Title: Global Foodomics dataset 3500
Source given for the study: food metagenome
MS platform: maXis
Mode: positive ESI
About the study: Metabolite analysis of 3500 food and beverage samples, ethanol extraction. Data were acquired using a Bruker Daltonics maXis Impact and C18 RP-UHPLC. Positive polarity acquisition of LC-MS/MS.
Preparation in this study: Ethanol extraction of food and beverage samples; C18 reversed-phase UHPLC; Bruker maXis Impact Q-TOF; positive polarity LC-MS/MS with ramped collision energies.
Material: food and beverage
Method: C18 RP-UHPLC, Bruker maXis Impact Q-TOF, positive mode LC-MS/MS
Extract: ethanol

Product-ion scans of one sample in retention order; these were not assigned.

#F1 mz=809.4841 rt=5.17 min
#m/z	RA (%)
120.0819	6
195.1105	3
217.1316	4
245.1279	6
279.1697	6
308.1973	4
342.1808	9
360.1930	5
376.2231	18
377.2239	4
409.2481	3
473.2750	100
474.2786	38
475.2859	7
523.8187	4
572.3427	5
573.3508	4
620.3359	4
638.3502	6
639.3550	4
751.4311	8

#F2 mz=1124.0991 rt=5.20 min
#m/z	RA (%)
199.1053	13
227.1007	52
249.1255	18
296.1962	21
326.1718	44
342.1807	23
395.2659	13
409.2434	15
455.2584	19
472.2953	15
475.2207	100
476.2261	26
537.3032	13
583.3234	91
584.3250	37
620.3342	15
638.3487	32
728.3951	12
908.4915	16
1032.6008	13
1057.5355	28
1058.5414	18

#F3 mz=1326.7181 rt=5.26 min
#m/z	RA (%)
199.1068	6
227.1023	29
249.1243	7
326.1702	34
327.1735	5
342.1805	6
455.2644	12
475.2212	100
476.2245	22
477.2238	8
555.3289	5
583.3234	50
584.3257	16
603.2758	8
638.3467	8
944.5034	10
945.0072	10
1032.6024	13
1033.6143	6
1057.5385	27
1058.5415	14
1059.5386	6

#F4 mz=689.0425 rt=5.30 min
#m/z	RA (%)
70.0660	6
86.0972	13
127.0859	8
136.0749	34
142.0861	17
187.1064	100
188.1095	11
215.1027	10
253.1627	6
258.1077	7
288.2034	17
359.6970	7
401.2845	16
402.2086	7
469.7423	12
470.2375	11
483.7396	8
514.3691	13
617.3394	15
617.6763	16
618.0171	6
642.4278	21

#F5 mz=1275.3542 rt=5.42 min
#m/z	RA (%)
227.1016	26
308.1953	8
326.1700	30
342.1801	9
409.2436	9
455.2640	14
475.2218	100
476.2250	26
583.3231	63
584.3271	18
603.2820	9
638.3514	16
639.3530	12
868.4653	9
868.9667	10
871.4691	13
933.5454	9
1032.6050	22
1033.6151	13
1057.5386	36
1058.5409	16
1059.5387	11

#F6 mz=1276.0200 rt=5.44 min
#m/z	RA (%)
199.1066	12
227.1027	34
296.1964	11
298.1746	9
326.1685	32
340.1599	11
409.2398	13
455.2641	15
475.2214	100
476.2254	17
537.3042	9
583.3242	49
584.3276	27
603.2856	10
638.3515	30
867.9608	10
868.4673	12
908.5075	9
1032.6094	28
1033.6169	13
1057.5394	29
1058.5396	19

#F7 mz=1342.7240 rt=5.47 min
#m/z	RA (%)
227.1018	29
249.1267	8
326.1700	28
340.1601	12
409.2423	9
455.2643	15
475.2208	100
476.2257	20
583.3230	59
584.3265	20
603.2820	11
638.3516	22
639.3541	8
707.3760	9
968.0245	8
968.5231	9
1032.6074	23
1033.6101	12
1057.5375	40
1058.5377	22
1059.5380	9
1071.5835	10

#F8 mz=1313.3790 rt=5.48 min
#m/z	RA (%)
227.1012	26
326.1707	29
340.1614	15
409.2393	9
455.2643	14
475.2212	100
476.2242	23
537.2997	9
583.3226	57
584.3263	21
603.2767	11
620.3413	12
638.3473	20
924.4973	11
925.0029	11
984.5522	13
985.5579	9
1032.6051	26
1033.6139	13
1057.5375	40
1058.5388	22
1059.5343	11

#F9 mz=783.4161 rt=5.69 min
#m/z	RA (%)
184.0742	11
294.1076	13
783.4158	100

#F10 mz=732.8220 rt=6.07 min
#m/z	RA (%)
286.1446	11
298.1432	9
305.1164	36
306.1197	3
308.1264	7
309.1305	4
314.1215	19
315.1219	3
323.1248	5
348.1124	12
378.0768	3
447.6843	100
448.1860	75
448.6872	19
449.1905	7
449.6866	4
456.6823	13
457.1956	10
457.7007	5
627.2330	5

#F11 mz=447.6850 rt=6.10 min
#m/z	RA (%)
112.0744	17
135.0431	9
183.0467	13
185.0602	18
201.0521	22
213.0556	45
239.0233	6
253.0387	8
263.0225	6
265.0394	9
286.1446	17
298.1441	32
305.1165	34
312.0874	15
314.1212	27
330.1003	47
331.1019	10
332.1144	16
342.0982	8
348.1111	100
349.1152	23
372.1182	7

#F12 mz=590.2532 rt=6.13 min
#m/z	RA (%)
201.0539	20
286.1430	100
287.1457	16
308.1251	31
309.1288	4

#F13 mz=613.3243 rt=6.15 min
#m/z	RA (%)
137.0587	16
286.1403	20
287.1484	3
298.1454	5
308.1256	43
309.1266	7
316.2768	4
320.1245	100
321.1278	7
328.1885	13

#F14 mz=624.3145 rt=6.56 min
#m/z	RA (%)
112.0754	5
227.0691	26
228.0728	4
312.1584	46
313.1617	10
477.9893	4
540.0057	10
558.0135	3
622.0279	100

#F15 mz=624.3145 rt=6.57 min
#m/z	RA (%)
112.0753	12
169.0640	6
197.0591	4
199.0744	6
227.0697	57
228.0723	7
312.1591	100
313.1620	21
540.0055	7
622.0288	67

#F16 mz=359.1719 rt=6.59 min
#m/z	RA (%)
112.0771	13
131.0470	15
141.0682	49
142.0729	8
161.0602	15
169.0647	83
170.0658	10
197.0596	43
199.0739	37
227.0698	100
228.0735	33
235.0898	6
312.1563	25
313.1609	6

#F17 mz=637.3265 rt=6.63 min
#m/z	RA (%)
112.0749	18
131.0476	5
161.0592	10
164.1067	4
165.1154	18
166.1156	4
169.0643	5
188.0905	7
199.0750	4
227.0692	37
228.0725	6
312.1582	63
313.1606	13
326.1750	100
327.1774	24
337.2730	16
556.3047	6

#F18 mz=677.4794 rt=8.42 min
#m/z	RA (%)
184.0723	4
677.4819	100

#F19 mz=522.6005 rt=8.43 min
#m/z	RA (%)
184.0744	15
522.5998	100

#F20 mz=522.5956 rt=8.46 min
#m/z	RA (%)
184.0715	11
520.5906	5
522.5970	100

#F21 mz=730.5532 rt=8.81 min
#m/z	RA (%)
109.1025	4
184.0731	100
185.0769	6
339.2887	19
340.2963	6
392.3008	5
587.5009	21
588.5029	12

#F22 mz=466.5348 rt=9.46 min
#m/z	RA (%)
464.5172	4
466.5348	100

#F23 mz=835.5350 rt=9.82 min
#m/z	RA (%)
184.0726	100
185.0757	4
239.2368	3
313.2740	3
575.5031	68
576.5065	27
577.5101	7

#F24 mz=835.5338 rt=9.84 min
#m/z	RA (%)
184.0727	100
185.0757	5
239.2366	5
263.2378	5
575.5034	85
576.5052	36
577.5123	8

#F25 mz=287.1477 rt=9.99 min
#m/z	RA (%)
112.0718	3
115.0547	25
135.0427	36
143.0481	22
151.0981	7
159.0454	4
171.0438	22
172.0441	4
173.0581	6
201.0535	100
202.0584	12
228.8949	5
230.8742	4
256.8857	5

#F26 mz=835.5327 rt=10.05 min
#m/z	RA (%)
95.0858	3
184.0726	47
239.2361	4
263.2394	4
313.2733	4
575.5042	100
576.5070	42
577.5098	10

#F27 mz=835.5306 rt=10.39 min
#m/z	RA (%)
95.0855	4
184.0725	41
185.0760	4
239.2391	6
263.2335	5
313.2749	6
575.5031	100
576.5062	45
577.5110	12
831.5695	6
832.0664	5

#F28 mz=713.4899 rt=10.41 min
#m/z	RA (%)
109.1023	5
123.1190	5
184.0703	5
228.1721	5
239.2388	7
317.1910	9
411.3479	11
439.3784	13
575.4077	6
575.5045	59
576.5057	16
579.5388	6
599.5034	8
711.4232	11
713.4912	100

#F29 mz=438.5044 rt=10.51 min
#m/z	RA (%)
203.0233	4
438.5045	100

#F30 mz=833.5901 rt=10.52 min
#m/z	RA (%)
85.1018	4
157.1007	5
157.1192	4
175.1318	8
184.0747	24
186.1207	6
233.1745	7
263.2376	4
313.1995	6
389.2488	6
445.2810	4
447.2969	8
505.3385	5
563.3736	6
575.5026	100
576.5060	35
577.5094	6
621.4181	9
679.4567	7
737.5013	4
830.5635	11
831.0654	6
